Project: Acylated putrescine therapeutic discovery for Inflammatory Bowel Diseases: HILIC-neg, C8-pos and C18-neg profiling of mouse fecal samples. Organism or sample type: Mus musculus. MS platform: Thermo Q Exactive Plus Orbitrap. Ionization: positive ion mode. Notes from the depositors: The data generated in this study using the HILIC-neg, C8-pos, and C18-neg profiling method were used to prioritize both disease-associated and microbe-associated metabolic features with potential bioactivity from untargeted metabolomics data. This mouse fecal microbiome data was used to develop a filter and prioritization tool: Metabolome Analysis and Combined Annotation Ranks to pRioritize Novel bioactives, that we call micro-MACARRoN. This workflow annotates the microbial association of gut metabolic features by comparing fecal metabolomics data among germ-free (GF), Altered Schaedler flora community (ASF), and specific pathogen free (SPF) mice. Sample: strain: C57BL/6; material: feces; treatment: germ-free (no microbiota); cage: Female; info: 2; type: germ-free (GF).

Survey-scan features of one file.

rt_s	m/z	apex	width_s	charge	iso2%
42	348.155	3.1e5	5	-	-
42	321.145	3.1e5	5	-	-
42	376.198	3.1e5	4	-	-
42	565.283	3.1e5	1	-	-
42	435.177	3.0e5	4	-	-
42	367.186	2.9e5	4	-	-
42	465.271	2.9e5	4	-	-
42	395.229	2.8e5	2	-	-
42	568.313	2.8e5	2	-	-
42	414.224	2.8e5	2	-	-
42	351.155	2.8e5	4	-	-
42	387.190	2.8e5	3	-	-
42	334.187	2.7e5	5	-	-
42	317.150	2.7e5	4	-	-
42	526.289	2.6e5	2	-	-
42	446.261	2.6e5	2	-	-
42	348.202	2.6e5	4	-	-
42	384.177	2.6e5	5	-	-
42	525.270	2.6e5	3	-	-
42	289.155	2.5e5	3	-	-
42	384.193	2.5e5	4	-	-
42	386.239	2.5e5	2	-	-
42	302.269	2.4e5	2	-	-
42	512.270	2.4e5	2	-	-
42	320.123	2.4e5	3	-	-
42	437.171	2.4e5	4	-	-
42	342.213	2.4e5	2	-	-
42	382.234	2.4e5	9	-	-
42	531.280	2.4e5	2	-	-
42	404.229	2.3e5	4	-	-
42	401.204	2.3e5	3	-	-
42	354.214	2.3e5	4	-	-
42	233.165	2.3e5	2	-	-
42	280.118	2.2e5	3	-	-
42	539.285	2.2e5	4	-	-
42	417.201	2.2e5	3	-	-
42	563.323	1.0e6	3	-	-
42	357.148	5.7e5	3	-	-
42	295.166	4.1e5	8	-	-
42	346.213	3.8e5	4	-	-
42	364.224	3.7e5	4	-	-
42	568.279	3.6e5	2	-	-
42	320.280	3.5e5	3	-	-
42	393.224	3.2e5	3	-	-
42	327.171	3.1e5	3	-	-
42	392.229	3.1e5	3	-	-
42	312.156	3.0e5	3	-	-
42	337.187	2.8e5	4	-	-
42	390.203	2.7e5	3	-	-
42	388.187	2.6e5	7	-	-
42	277.118	2.6e5	6	-	-
42	383.206	2.5e5	6	-	-
42	240.123	2.5e5	8	-	-
42	324.145	2.5e5	9	-	-
43	499.255	1.3e6	5	1	-
43	502.287	8.1e5	3	1	-
43	546.261	8.0e5	3	-	-
43	695.380	7.6e5	3	1	-
43	498.261	6.7e5	4	-	-
43	661.306	6.4e5	4	-	-
43	531.312	6.0e5	3	-	-
43	879.383	5.8e5	3	-	-
43	397.208	5.1e5	3	-	-
43	374.171	4.8e5	3	-	-
43	555.281	4.7e5	4	-	-
43	584.309	4.0e5	3	-	-
43	519.265	4.0e5	3	-	-
43	514.285	3.8e5	3	-	-
43	543.162	3.8e5	4	-	-
43	274.165	3.7e5	4	-	-
43	618.371	3.7e5	3	-	-
43	535.276	3.6e5	4	-	-
43	390.166	3.5e5	3	-	-
43	649.277	3.4e5	3	-	-
43	585.292	3.4e5	4	-	-
43	366.203	3.2e5	8	-	-
43	269.113	3.2e5	7	-	-
43	442.266	3.1e5	2	-	-
43	387.176	3.1e5	4	-	-
43	273.124	3.1e5	3	-	-
43	612.271	3.0e5	3	-	-
43	227.128	3.0e5	3	-	-
43	318.264	3.0e5	3	-	-
43	444.211	2.9e5	4	-	-
43	591.303	2.8e5	2	-	-
43	376.187	2.8e5	4	-	-
43	400.255	2.8e5	4	-	-
43	878.435	2.6e5	3	-	-
43	346.177	2.5e5	5	-	-
43	316.176	2.5e5	4	-	-
43	560.364	2.4e5	3	-	-
43	230.043	2.4e5	5	-	-
43	567.282	8.9e5	4	-	-
43	600.292	7.5e5	5	1	-
43	511.256	5.7e5	4	-	-
43	458.297	5.2e5	3	-	-
43	571.275	5.2e5	3	-	-
43	414.271	4.6e5	3	-	-
43	901.365	4.5e5	5	1	-
43	453.344	4.3e5	4	-	-
43	366.182	4.1e5	4	-	-
43	336.202	3.9e5	4	-	-
43	349.140	3.9e5	4	-	-
43	516.338	3.6e5	3	-	-
43	378.203	3.5e5	4	-	-
43	572.274	3.4e5	3	-	-
43	516.250	3.3e5	4	-	-
43	439.187	3.3e5	3	-	-
43	515.286	3.3e5	3	-	-
43	421.209	3.2e5	3	-	-
43	621.364	3.1e5	3	-	-
43	549.323	3.1e5	3	-	-
43	439.256	2.9e5	3	-	-
43	277.155	2.7e5	4	-	-
43	377.280	2.5e5	2	-	-
43	365.171	2.3e5	3	-	-
43	280.139	2.3e5	9	-	-
43	643.296	7.7e5	3	1	-
43	651.361	5.1e5	3	-	-
43	472.313	4.6e5	3	-	-
43	450.235	2.7e5	2	-	-
43	564.325	2.4e5	4	-	-
43	283.116	2.3e5	5	-	-
43	229.105	2.3e5	5	-	-
43	567.318	2.2e5	3	-	-
44	392.218	4.0e5	4	-	-
44	412.236	3.8e5	3	-	-
44	903.380	3.4e5	5	-	-
44	426.203	3.4e5	4	-	-
44	428.286	3.4e5	3	-	-
44	400.270	3.1e5	3	-	-
44	568.284	2.5e5	2	-	-
44	268.177	2.3e5	6	-	-
44	489.308	5.1e5	3	-	-
44	530.354	3.1e5	2	-	-
44	285.132	2.4e5	3	-	-
44	481.196	3.7e5	6	-	-
44	251.186	3.5e5	4	-	-
44	625.286	3.2e5	2	-	-
44	625.175	2.8e5	7	-	-
44	466.317	2.6e5	2	-	-
45	603.303	5.6e5	3	-	-
45	318.192	3.2e5	4	-	-
45	479.159	2.9e5	6	-	-
45	341.158	2.6e5	3	-	-
45	323.207	4.2e5	3	-	-
45	455.117	3.6e5	5	-	-
45	486.328	3.0e5	3	-	-
45	238.141	2.9e5	2	-	-
45	407.153	3.9e5	4	-	-
45	398.276	3.5e5	3	-	-
45	423.148	3.3e5	3	-	-
45	568.243	2.7e5	5	-	-
45	509.149	2.6e5	4	-	-
46	335.095	2.7e5	5	-	-
46	311.122	1.2e6	5	1	-
46	327.117	6.5e5	6	1	-
46	305.085	5.6e5	5	-	-
46	250.080	3.9e5	5	-	-
46	261.095	3.3e5	5	-	-
46	447.159	3.2e5	5	-	-
46	266.075	2.9e5	5	-	-
46	244.079	2.3e5	5	-	-
46	460.221	8.6e5	5	1	-
46	543.133	3.1e5	5	-	-
46	347.095	9.8e5	7	-	-
46	437.127	3.9e5	5	-	-
134	252.045	3.5e5	129	-	-
149	246.206	3.1e5	29	-	-
151	278.233	5.0e5	30	-	-
154	476.195	5.3e5	5	1	7
155	490.232	5.7e5	6	1	6
156	468.250	8.5e5	6	1	-
160	481.195	6.5e5	5	1	5
160	340.187	3.8e5	10	1	-
161	449.154	1.1e6	134	1	-
171	430.211	4.7e5	7	1	-
176	437.171	3.6e5	3	1	-
176	459.153	2.2e5	3	1	-
178	689.269	3.8e5	4	1	9
178	613.283	4.0e5	5	1	-
178	410.175	3.1e5	5	-	-
179	639.324	1.2e6	9	1	-
180	306.264	5.0e5	6	1	-
180	502.286	3.7e5	7	1	-
180	381.181	6.6e5	3	1	-
181	533.298	4.1e5	10	1	-
181	469.245	5.0e5	4	1	-
181	318.191	2.8e5	14	1	-
181	843.358	4.8e5	3	1	-
182	535.276	3.0e5	6	1	-
183	479.159	8.7e5	4	1	9
183	881.398	2.6e5	2	1	-
183	466.193	2.6e5	4	-	-
184	598.336	3.3e5	5	1	12
185	584.309	2.7e5	5	1	-
185	549.293	1.1e6	6	1	6
187	871.354	3.9e5	5	1	-
187	233.079	2.6e5	7	-	-
187	511.256	1.1e6	4	1	-
